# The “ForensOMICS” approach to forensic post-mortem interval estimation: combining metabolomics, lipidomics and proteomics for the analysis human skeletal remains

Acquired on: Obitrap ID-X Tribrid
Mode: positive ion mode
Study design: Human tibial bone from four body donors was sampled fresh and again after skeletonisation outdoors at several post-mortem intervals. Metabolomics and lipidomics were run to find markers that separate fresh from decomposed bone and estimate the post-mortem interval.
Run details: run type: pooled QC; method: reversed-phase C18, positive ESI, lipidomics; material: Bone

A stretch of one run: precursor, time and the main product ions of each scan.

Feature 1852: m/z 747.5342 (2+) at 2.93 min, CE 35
#mz|rel. int.
133.0856|100
177.1119|70
173.4595|47
221.1381|40
341.3414|27
265.1644|20
747.5375|17
385.3680|16
199.1249|16
131.0700|15
1213.8760|13
1212.8743|12
1004.6164|12
229.6515|12

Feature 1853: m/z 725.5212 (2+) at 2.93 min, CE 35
#mz|rel. int.
133.0856|100
177.1118|52
221.1381|28
341.3414|17
385.3687|15
199.1250|15
173.4635|13
309.1900|10
725.5197|9
1004.6183|8
717.5066|8
175.0962|8
131.0700|8
1124.8209|8

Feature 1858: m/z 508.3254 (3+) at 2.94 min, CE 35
#mz|rel. int.
133.0857|100
491.4305|69
173.4564|64
177.1118|49
184.0732|45
147.3611|43
173.4659|36
221.1380|36
147.3504|24
199.1256|23
367.3200|19
181.0258|18
239.1497|17
353.2227|17

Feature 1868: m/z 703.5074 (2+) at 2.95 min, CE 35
#mz|rel. int.
133.0856|100
177.1117|55
221.1379|40
173.4610|33
199.1249|16
341.3409|15
385.3676|14
265.1639|13
1125.8259|12
872.5411|11
243.1509|11
695.4940|11
309.1905|10
855.5162|9

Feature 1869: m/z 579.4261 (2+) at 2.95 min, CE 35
#mz|rel. int.
133.0856|100
173.4562|62
177.1118|56
173.4657|34
221.1379|31
313.3093|18
134.0891|15
199.1249|14
221.6393|14
283.1741|13
117.0908|13
199.6275|13
459.2898|12
619.0770|11

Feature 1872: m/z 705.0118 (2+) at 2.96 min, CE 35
#mz|rel. int.
173.4620|100
706.5128|74
966.5546|19
877.4974|17
133.0855|17
921.5236|16
1218.8306|16
1129.7673|15
1217.8314|14
1041.7289|14
1009.5746|13
965.5418|13
1262.8569|12
177.1119|12

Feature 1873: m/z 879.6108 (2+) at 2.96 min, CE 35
#mz|rel. int.
881.6136|100
173.4577|19
173.4682|4

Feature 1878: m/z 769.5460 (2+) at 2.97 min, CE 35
#mz|rel. int.
133.0856|100
177.1118|43
173.4640|29
221.1380|28
769.5477|18
173.4546|14
353.2169|12
385.3679|11
309.1905|10
341.3412|10
131.0699|9
761.5328|9
1168.8510|8
1169.8425|7

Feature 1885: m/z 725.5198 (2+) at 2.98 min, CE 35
#mz|rel. int.
133.0856|100
177.1118|53
173.4561|37
221.1381|35
173.4656|21
341.3411|20
385.3683|15
725.5200|14
199.1246|11
1048.6508|11
1092.6715|10
229.6511|10
960.6012|9
717.5093|9

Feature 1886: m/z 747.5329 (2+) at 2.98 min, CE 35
#mz|rel. int.
133.0856|100
173.4592|61
177.1118|50
747.5338|19
221.1380|17
341.3408|13
309.1902|12
131.0700|12
385.3680|12
199.1249|11
243.1512|11
1092.6758|10
1168.8549|10
229.6509|9

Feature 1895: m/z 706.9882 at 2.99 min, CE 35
#mz|rel. int.
89.0600|100
133.0865|97
184.0740|94
87.0443|86
177.1130|57
258.7293|54
527.2225|54
471.4564|48
545.6396|48
125.9751|48
632.2493|48
221.9123|44
130.9073|44
233.2753|42

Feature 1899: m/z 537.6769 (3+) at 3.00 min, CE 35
#mz|rel. int.
173.4588|100
177.1120|43
147.3558|30
147.3645|26
221.1376|25
147.3751|21
147.3451|19
743.3139|16
164.1042|16
1111.1984|16
1144.4847|16
199.1248|16
147.3835|15
147.3353|15

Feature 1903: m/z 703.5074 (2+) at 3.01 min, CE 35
#mz|rel. int.
133.0856|100
173.4582|68
177.1118|47
221.1381|22
341.3411|17
695.4957|12
265.1645|11
173.4674|9
810.6735|8
309.1902|7
872.5414|7
917.5781|7
268.1937|7
641.1203|6

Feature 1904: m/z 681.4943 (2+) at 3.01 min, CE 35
#mz|rel. int.
133.0856|100
177.1119|53
173.4593|39
221.1380|26
134.0890|16
221.6398|14
341.3410|14
1170.8545|13
1126.8274|12
178.1151|12
222.1413|10
199.1247|10
199.6267|9
1082.8021|9

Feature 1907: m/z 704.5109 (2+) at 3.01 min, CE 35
#mz|rel. int.
706.5042|100
173.4583|68
133.0857|30
877.4941|26
1009.5778|23
921.5195|23
1174.8010|20
965.5510|20
1217.8312|20
1218.8254|19
1085.7445|19
1173.8114|17
1130.7773|16
1129.7693|16

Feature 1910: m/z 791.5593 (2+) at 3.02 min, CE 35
#mz|rel. int.
173.4592|100
133.0856|77
791.5648|36
184.0730|33
177.1118|30
221.1385|14
341.3427|14
353.2176|12
1380.4030|10
1124.8169|10
1552.9899|9
553.4438|9
303.5797|8
229.6509|8

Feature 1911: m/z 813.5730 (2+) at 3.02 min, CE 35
#mz|rel. int.
173.4588|100
177.1118|63
221.1379|24
805.5603|22
385.3681|18
199.1248|17
341.3406|16
175.0960|11
353.2171|11
161.1170|11
535.5585|11
1092.6632|10
309.1909|10
1066.5571|9

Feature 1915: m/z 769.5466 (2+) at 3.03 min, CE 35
#mz|rel. int.
133.0856|100
173.4623|57
177.1118|48
221.1381|30
769.5465|20
341.3410|13
309.1907|11
353.2178|11
175.0960|10
1004.6192|9
1213.8781|9
385.3667|8
199.1243|7
1257.8944|7

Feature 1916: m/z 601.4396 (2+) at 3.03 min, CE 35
#mz|rel. int.
133.0856|100
173.4622|54
177.1117|41
221.1384|34
134.0891|16
178.1150|14
117.0908|12
873.5354|12
812.3909|12
692.9825|12
243.1504|11
812.4863|11
1062.1001|10
313.3083|10

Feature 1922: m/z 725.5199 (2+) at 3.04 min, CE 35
#mz|rel. int.
133.0856|100
173.4641|56
177.1118|56
221.1380|32
173.4547|31
199.1248|30
341.3403|17
175.0959|17
385.3684|16
717.5063|16
309.1910|16
960.5953|13
397.2433|13
1213.8810|12

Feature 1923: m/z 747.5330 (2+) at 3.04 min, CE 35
#mz|rel. int.
133.0856|100
173.4621|97
177.1118|48
221.1381|24
341.3413|17
1168.8705|12
637.0877|12
1266.9006|12
292.3220|11
1345.9775|11
658.6153|11
309.1917|11
570.6072|11
386.9007|11

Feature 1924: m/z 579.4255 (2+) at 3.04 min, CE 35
#mz|rel. int.
133.0856|100
173.4634|89
177.1117|59
221.1376|45
173.4542|26
357.3367|17
243.1503|16
800.1558|13
921.6957|13
313.3107|12
694.9504|12
534.4857|12
248.2824|10
323.0146|10

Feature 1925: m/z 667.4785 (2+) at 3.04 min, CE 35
#mz|rel. int.
133.0856|100
177.1118|59
173.4628|46
147.3563|28
221.1382|24
313.3091|20
353.2174|16
147.3659|16
357.3359|14
147.3466|13
1096.7896|12
1008.7283|11
283.1749|11
903.4434|9

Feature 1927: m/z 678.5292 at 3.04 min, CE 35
#mz|rel. int.
678.5295|100
184.0730|43
100.1119|16
358.2021|8
388.8274|8
120.8698|7
123.9767|7
92.9695|7
176.9124|7

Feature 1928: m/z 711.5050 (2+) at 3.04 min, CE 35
#mz|rel. int.
173.4615|100
133.0857|47
177.1118|25
221.1383|16
313.3095|12
357.3372|11
397.2433|10
948.4727|10
525.8008|10
308.4179|9
661.0627|9
554.3428|9
379.6069|9
661.2520|9

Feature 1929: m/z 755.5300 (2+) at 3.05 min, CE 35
#mz|rel. int.
173.4608|100
133.0856|73
177.1119|31
221.1382|21
199.1251|15
755.5336|14
357.3355|12
313.3089|11
747.5160|11
175.0966|11
1184.8381|10
1360.9375|9
1288.7279|9
1228.8759|9

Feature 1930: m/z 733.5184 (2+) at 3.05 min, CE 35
#mz|rel. int.
133.0857|100
173.4560|78
173.4654|52
177.1119|40
221.1382|37
357.3355|18
658.6777|14
686.3925|14
243.1524|13
840.0793|13
134.0888|13
199.1251|11
313.3102|11
214.3524|11

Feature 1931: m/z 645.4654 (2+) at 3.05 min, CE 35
#mz|rel. int.
173.4582|100
133.0857|89
177.1118|42
221.1381|26
313.3084|14
1052.7625|14
357.3364|14
610.0930|12
199.1251|12
460.2811|11
723.4373|10
932.6044|10
117.0910|10
855.5155|10

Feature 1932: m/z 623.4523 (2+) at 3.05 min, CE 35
#mz|rel. int.
173.4587|100
133.0856|77
177.1118|57
147.3599|43
147.3700|21
147.3496|19
117.0908|18
147.3402|17
334.2386|17
221.1375|16
306.2508|15
935.3461|15
480.1052|15
147.3800|14

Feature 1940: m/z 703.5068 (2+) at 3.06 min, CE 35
#mz|rel. int.
133.0857|100
173.4626|52
177.1119|48
221.1378|22
131.0701|10
385.3687|8
173.4531|8
960.5829|7
341.3414|7
695.4960|7
1036.7677|6
309.1903|6
243.1524|6
916.5638|5

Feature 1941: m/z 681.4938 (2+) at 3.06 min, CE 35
#mz|rel. int.
133.0856|100
173.4649|60
173.4552|56
177.1118|53
221.1379|30
673.4825|16
342.3449|16
309.1905|14
873.5394|13
341.3402|13
1170.8585|12
1037.7720|11
134.0892|11
385.3686|10

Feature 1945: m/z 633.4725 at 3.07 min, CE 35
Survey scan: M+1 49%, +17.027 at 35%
#mz|rel. int.
633.4651|100
503.3344|11
353.2293|5
321.2381|5
501.9096|5
91.0571|5
615.4533|5
193.0325|5
415.6933|5
461.2897|5
227.2411|4
79.0777|4
399.4888|4
239.8445|4

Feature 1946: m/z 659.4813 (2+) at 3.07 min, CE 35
#mz|rel. int.
133.0856|100
173.4613|70
177.1118|54
221.1379|35
341.3416|25
199.1248|17
740.4658|14
784.4899|14
117.0908|13
1081.7964|12
1036.7688|11
385.3680|11
948.7230|11
828.5174|10

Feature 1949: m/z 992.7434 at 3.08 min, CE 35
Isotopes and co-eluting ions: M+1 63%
#mz|rel. int.
133.0856|100
976.7189|42
952.9735|27
221.1390|22
220.0684|22
121.8601|18
112.8792|14
108.9967|13

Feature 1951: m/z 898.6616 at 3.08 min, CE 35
#mz|rel. int.
785.8886|100
493.3920|97
551.3965|89
273.7054|73
563.2767|71
271.2642|70
688.5304|70
593.3684|65
233.1178|64
214.8450|63
239.9097|63
228.8165|63
109.1012|62
556.0451|60

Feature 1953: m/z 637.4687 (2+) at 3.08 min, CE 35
#mz|rel. int.
133.0857|100
177.1119|47
173.4555|25
173.4652|23
221.1377|18
629.4551|14
117.0907|11
353.2166|11
740.4620|9
199.1249|8
628.9568|8
265.1647|7
502.8134|7
784.4935|7

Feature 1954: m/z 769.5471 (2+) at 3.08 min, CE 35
#mz|rel. int.
133.0856|100
177.1117|55
221.1379|43
173.4585|30
227.1276|13
1213.8700|11
309.1912|10
134.0889|10
762.0388|10
1257.9091|10
131.0699|9
1258.9010|8
227.1999|8
184.0729|8

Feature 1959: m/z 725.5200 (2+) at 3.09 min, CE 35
#mz|rel. int.
133.0856|100
177.1118|44
173.4641|40
173.4546|23
221.1382|22
717.5099|15
725.5172|14
199.1247|11
1026.7870|10
175.0962|9
1121.8140|8
353.2166|8
811.4905|8
385.3705|8

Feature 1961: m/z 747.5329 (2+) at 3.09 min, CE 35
#mz|rel. int.
749.5394|100
133.0857|21
177.1119|9
173.4560|8
147.3572|7
173.4653|5
749.0403|4

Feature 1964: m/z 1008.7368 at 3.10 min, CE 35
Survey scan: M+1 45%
#mz|rel. int.
994.2448|100
306.1404|75
627.3214|68
498.3081|64
184.0362|63
713.8109|62
245.9991|61
180.2231|61
249.1064|59
109.1007|54
121.1009|52
119.9919|44
120.8777|38

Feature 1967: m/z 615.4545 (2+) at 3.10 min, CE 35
#mz|rel. int.
617.4722|100
599.4637|14
319.2241|7
321.2396|5
133.0856|4

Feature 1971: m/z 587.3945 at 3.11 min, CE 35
#mz|rel. int.
587.3912|100
133.0856|15
89.0595|14
118.0538|7
265.7307|7
221.1379|7
83.0856|7
333.2033|7
240.8046|6
166.8001|6
295.8552|6
168.9992|6
249.1102|6
312.2024|6

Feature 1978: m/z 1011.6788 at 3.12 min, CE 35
#mz|rel. int.
1011.6724|100
133.0854|44
435.1466|30
638.5676|27
612.1227|26
167.0227|24
150.1578|21
109.1009|17
108.8541|17
109.9583|16

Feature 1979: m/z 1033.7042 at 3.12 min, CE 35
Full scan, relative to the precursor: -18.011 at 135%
#mz|rel. int.
1033.7157|100
945.6271|54
394.1169|24
827.2861|22
837.0255|22
504.9552|20
202.9222|18
142.0943|17
101.0991|12

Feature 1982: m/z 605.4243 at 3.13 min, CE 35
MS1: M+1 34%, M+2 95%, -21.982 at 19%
#mz|rel. int.
605.4230|100
351.2147|2
437.4048|1
207.1001|1
598.1700|1
187.9883|1
410.0783|1
177.2002|1
403.3964|1
125.0642|1
133.1001|1
89.0597|1

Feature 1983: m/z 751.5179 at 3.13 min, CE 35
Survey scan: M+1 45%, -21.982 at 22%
#mz|rel. int.
751.5189|100
555.6968|2
466.7289|2
314.3081|2
700.8878|2
721.9061|2
389.2366|2
218.2134|2
149.1395|2
188.9642|2
119.8994|1
117.8549|1
87.9619|1

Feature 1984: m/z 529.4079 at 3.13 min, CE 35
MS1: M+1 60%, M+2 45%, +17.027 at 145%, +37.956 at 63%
#mz|rel. int.
529.4086|100
89.0595|6
133.0857|3
88.0429|3
392.8822|3
316.0855|3

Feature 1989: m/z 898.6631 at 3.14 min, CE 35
#mz|rel. int.
615.4958|100
472.0527|95
395.2445|84
380.9261|80
336.2969|77
450.0425|73
121.1007|69
95.0854|59
117.0698|55
102.8507|51
99.9045|48
95.0822|47
108.0700|47

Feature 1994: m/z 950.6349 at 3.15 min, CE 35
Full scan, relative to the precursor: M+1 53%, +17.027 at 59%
#mz|rel. int.
259.1689|100
203.1063|16

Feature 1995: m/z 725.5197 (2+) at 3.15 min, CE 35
#mz|rel. int.
133.0856|100
173.4594|86
177.1118|54
221.1380|22
453.2475|18
916.5663|17
199.1247|13
341.3416|13
229.6512|12
385.3682|12
1168.8483|12
467.3746|11
960.5845|11
397.2427|11

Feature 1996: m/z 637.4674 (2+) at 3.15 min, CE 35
#mz|rel. int.
173.4599|100
133.0856|86
177.1118|43
221.1380|14
829.5137|9
131.0699|9
155.0989|9
791.8893|8
629.4503|8
385.3689|8
677.2729|8
252.3585|8
291.6343|7
719.4443|7

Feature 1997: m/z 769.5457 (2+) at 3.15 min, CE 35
#mz|rel. int.
133.0856|100
177.1118|59
173.4645|52
173.4550|38
221.1379|30
769.5483|23
341.3422|14
243.1507|12
1212.8694|12
199.1247|11
1301.9268|11
273.6772|10
1137.6976|10
761.0340|10

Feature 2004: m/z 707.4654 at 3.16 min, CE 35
#mz|rel. int.
639.4587|100
225.1105|84
519.3670|76
461.2521|66
184.0741|50
89.0598|48
591.3867|40
343.2246|39
423.2365|39
625.6160|38
308.9074|38
503.2114|36
349.1623|35
500.2102|34

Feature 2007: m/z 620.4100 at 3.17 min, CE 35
#mz|rel. int.
620.4060|100
89.0594|9
133.0855|8
603.4075|7
277.2164|5
233.1902|4
257.9861|3
177.1117|3
121.0648|3
602.4807|3
303.1277|3
416.3265|3
249.2745|3
373.3376|2

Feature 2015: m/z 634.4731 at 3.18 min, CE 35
#mz|rel. int.
634.4689|100
95.0855|11
277.2162|10
616.4604|8
547.0982|8
209.1942|8
344.0885|7
353.2309|7
521.4593|7
430.8545|7
96.1239|7
526.6450|6
179.9076|6

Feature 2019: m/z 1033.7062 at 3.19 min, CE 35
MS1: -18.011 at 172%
#mz|rel. int.
1033.7083|100
945.6228|25
133.0854|15
918.4255|15
437.3370|13
264.7229|13
239.7706|12
262.2312|12
356.0116|12
312.9021|11
168.1499|9
171.1569|9
115.0218|8
114.0910|7

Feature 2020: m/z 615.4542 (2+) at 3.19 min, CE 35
#mz|rel. int.
133.0855|100
615.4589|83
177.1117|65
221.1376|45
173.4646|45
173.4550|36
265.1636|22
341.3413|19
385.3682|18
598.4605|17
723.4383|16
243.1516|16
117.0906|14
872.5435|14

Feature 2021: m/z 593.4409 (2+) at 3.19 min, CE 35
#mz|rel. int.
133.0856|100
173.4625|81
177.1118|53
221.1379|37
199.1249|23
385.3668|21
992.7438|19
341.3409|18
679.4103|16
243.1514|16
948.7183|15
740.4624|14
591.3548|14
117.0906|13

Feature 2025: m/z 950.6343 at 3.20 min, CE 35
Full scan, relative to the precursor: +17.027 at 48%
#mz|rel. int.
259.1690|100
203.1065|16
133.0857|4

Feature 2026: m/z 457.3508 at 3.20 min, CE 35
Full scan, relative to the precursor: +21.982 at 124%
#mz|rel. int.
457.3504|100
115.0366|3
360.4212|3
143.0487|3
188.1511|3
76.9720|3
69.0403|2
